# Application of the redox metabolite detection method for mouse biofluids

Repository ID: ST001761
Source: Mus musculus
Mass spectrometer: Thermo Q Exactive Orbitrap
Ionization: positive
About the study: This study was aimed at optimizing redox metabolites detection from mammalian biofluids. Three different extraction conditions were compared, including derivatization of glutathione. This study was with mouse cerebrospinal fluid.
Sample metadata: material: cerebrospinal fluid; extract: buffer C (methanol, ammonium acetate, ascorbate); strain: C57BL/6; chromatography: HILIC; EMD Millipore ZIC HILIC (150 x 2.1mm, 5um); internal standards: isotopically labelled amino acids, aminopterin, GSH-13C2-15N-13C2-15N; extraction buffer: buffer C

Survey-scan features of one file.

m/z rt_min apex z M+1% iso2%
293.195 1.98 2.7e4 - - -
343.187 1.98 2.7e4 - - -
336.105 1.98 1.9e4 - - -
249.206 2.00 4.0e4 - - -
206.067 2.00 3.3e4 - - -
189.148 2.00 2.9e4 - - -
270.242 2.03 6.3e4 - - -
153.127 2.03 2.9e4 - - -
124.039 2.03 2.6e4 - - -
191.128 2.03 2.3e4 - - -
173.153 2.05 8.3e4 - - -
320.170 2.05 4.2e4 - - -
221.138 2.05 3.4e4 - - -
832.239 2.05 3.1e4 - - -
291.253 2.05 2.6e4 - - -
629.552 2.05 2.5e4 - - -
294.263 2.05 2.2e4 - - -
208.191 2.08 9.2e4 - - -
211.169 2.08 7.0e4 - - -
280.175 2.08 5.2e4 - - -
239.127 2.08 4.9e4 - - -
263.148 2.08 4.3e4 - - -
348.201 2.08 3.8e4 - - -
890.814 2.08 3.7e4 - - -
205.137 2.08 3.7e4 - - -
155.047 2.08 3.5e4 - - -
200.201 2.08 2.5e4 - - -
616.478 2.08 2.5e4 - - -
272.258 2.10 5.3e4 - - -
234.134 2.10 4.5e4 - - -
115.075 2.10 3.8e4 - - -
185.117 2.10 3.3e4 - - -
309.227 2.13 5.4e4 - - -
614.482 2.13 5.3e4 - - -
157.170 2.13 3.7e4 - - -
535.264 2.13 3.2e4 - - -
139.018 2.13 2.9e4 - - -
334.337 2.13 2.6e4 - - -
170.092 2.13 2.4e4 - - -
613.350 2.15 1.1e5 - - -
238.194 2.15 9.4e4 - - -
200.164 2.15 8.3e4 - - -
289.273 2.15 4.3e4 - - -
242.175 2.15 3.8e4 - - -
471.104 2.15 3.2e4 - - -
175.096 2.15 3.2e4 - - -
448.349 2.15 2.7e4 - - -
195.138 2.15 2.4e4 - - -
175.112 2.15 2.3e4 - - -
220.133 2.18 1.2e5 - - -
241.093 2.18 8.6e4 - - -
373.233 2.18 8.4e4 - - -
152.026 2.18 6.8e4 - - -
520.332 2.18 5.2e4 - - -
239.997 2.18 4.8e4 - - -
116.062 2.18 4.1e4 - - -
128.062 2.18 3.9e4 - - -
165.113 2.18 3.8e4 - - -
175.148 2.18 3.6e4 - - -
91.054 2.18 3.5e4 - - -
251.046 2.18 3.4e4 - - -
226.097 2.18 3.4e4 - - -
600.467 2.18 3.3e4 - - -
275.258 2.18 3.2e4 - - -
124.112 2.18 3.2e4 - - -
122.060 2.18 3.0e4 - - -
811.755 2.18 2.8e4 - - -
183.149 2.18 2.6e4 - - -
238.119 2.20 9.7e4 - - -
166.042 2.20 7.8e4 - - -
115.054 2.20 7.5e4 - - -
238.126 2.20 6.2e4 - - -
123.117 2.20 5.2e4 - - -
186.149 2.20 4.7e4 - - -
151.031 2.20 4.3e4 - - -
288.253 2.20 3.4e4 - - -
615.347 2.20 3.3e4 - - -
564.358 2.20 3.0e4 - - -
238.199 2.23 9.4e4 - - -
476.306 2.23 9.4e4 - - -
163.031 2.23 8.3e4 - - -
198.185 2.23 6.1e4 - - -
238.076 2.23 5.1e4 - - -
189.046 2.23 4.6e4 - - -
237.169 2.23 4.0e4 - - -
249.115 2.23 3.8e4 - - -
165.991 2.23 3.4e4 - - -
111.117 2.23 3.3e4 - - -
338.216 2.23 3.1e4 - - -
223.154 2.23 2.5e4 - - -
123.080 2.25 3.5e4 - - -
118.086 2.25 2.4e4 - - -
432.279 2.28 1.1e5 - - -
308.170 2.28 5.5e4 - - -
224.065 2.28 4.8e4 - - -
231.123 2.28 4.5e4 - - -
234.149 2.28 4.4e4 - - -
183.101 2.28 4.3e4 - - -
112.087 2.28 4.2e4 - - -
179.128 2.28 3.9e4 - - -
510.310 2.28 3.2e4 - - -
280.139 2.28 3.2e4 - - -
280.104 2.28 3.1e4 - - -
172.141 2.28 3.1e4 - - -
358.200 2.28 3.0e4 - - -
225.196 2.28 2.9e4 - - -
322.258 2.28 2.5e4 - - -
202.216 2.30 5.6e4 - - -
252.097 2.30 5.5e4 - - -
232.108 2.30 5.4e4 - - -
343.295 2.30 4.9e4 - - -
358.979 2.30 2.9e4 - - -
315.144 2.33 7.4e4 - - -
179.091 2.33 4.4e4 - - -
122.096 2.33 4.2e4 - - -
230.175 2.35 1.1e5 - - -
251.084 2.35 9.3e4 - - -
357.237 2.35 5.0e4 - - -
107.070 2.35 4.7e4 - - -
275.232 2.35 4.7e4 - - -
253.100 2.35 4.2e4 - - -
252.159 2.35 2.7e4 - - -
256.091 2.38 9.2e4 - - -
237.105 2.38 8.8e4 - - -
130.086 2.38 6.1e4 - - -
158.117 2.38 5.4e4 - - -
708.486 2.38 5.2e4 - - -
355.284 2.38 4.2e4 - - -
280.175 2.38 3.8e4 - - -
172.181 2.38 3.7e4 - - -
140.107 2.38 3.7e4 - - -
340.113 2.38 3.1e4 - - -
191.128 2.38 3.1e4 - - -
197.154 2.38 3.0e4 - - -
759.219 2.38 3.0e4 - - -
253.118 2.40 7.6e4 - - -
241.133 2.40 6.5e4 - - -
190.097 2.40 5.9e4 - - -
74.098 2.43 1.1e5 - - -
172.133 2.43 1.1e5 - - -
365.095 2.43 9.2e4 - - -
254.115 2.43 8.6e4 - - -
362.253 2.43 7.5e4 - - -
328.232 2.43 6.6e4 - - -
181.097 2.43 4.5e4 - - -
422.337 2.43 3.4e4 - - -
398.191 2.43 3.4e4 - - -
306.299 2.43 3.1e4 - - -
178.986 2.43 3.1e4 - - -
174.149 2.45 1.2e5 - - -
227.102 2.45 9.0e4 - - -
323.087 2.45 8.2e4 - - -
136.063 2.45 7.8e4 - - -
124.063 2.45 7.7e4 - - -
386.228 2.45 7.4e4 - - -
278.113 2.45 7.2e4 - - -
310.248 2.45 6.9e4 - - -
260.064 2.45 6.7e4 - - -
255.097 2.45 4.8e4 - - -
559.043 2.45 4.8e4 - - -
243.097 2.45 4.7e4 - - -
227.019 2.45 4.7e4 - - -
101.060 2.45 4.7e4 - - -
97.991 2.45 3.8e4 - - -
168.138 2.45 3.7e4 - - -
150.112 2.45 3.2e4 - - -
236.059 2.45 3.2e4 - - -
148.060 2.45 2.9e4 - - -
164.082 2.45 2.7e4 - - -
121.101 2.45 2.5e4 - - -
803.110 2.48 1.1e5 - - -
341.170 2.48 8.7e4 - - -
461.009 2.48 7.0e4 - - -
225.049 2.48 5.9e4 - - -
181.035 2.48 5.7e4 - - -
159.157 2.48 4.0e4 - - -
489.359 2.48 3.1e4 - - -
111.055 2.48 3.1e4 - - -
319.284 2.48 2.9e4 - - -
185.153 2.48 2.4e4 - - -
334.337 2.50 3.2e4 - - -
291.252 2.50 2.9e4 - - -
156.991 2.50 2.6e4 - - -
120.044 2.50 2.4e4 - - -
299.003 2.55 8.8e4 - - -
295.120 2.55 5.6e4 - - -
482.991 2.55 4.6e4 - - -
174.112 2.55 3.1e4 - - -
657.584 2.55 3.1e4 - - -
221.122 2.55 2.9e4 - - -
154.086 2.55 2.8e4 - - -
295.237 2.58 1.1e5 - - -
177.112 2.58 1.0e5 - - -
151.031 2.58 6.7e4 - - -
270.108 2.58 5.2e4 - - -
207.038 2.58 4.8e4 - - -
179.043 2.58 3.7e4 - - -
293.222 2.58 3.1e4 - - -
308.279 2.58 3.1e4 - - -
213.087 2.60 3.7e4 - - -
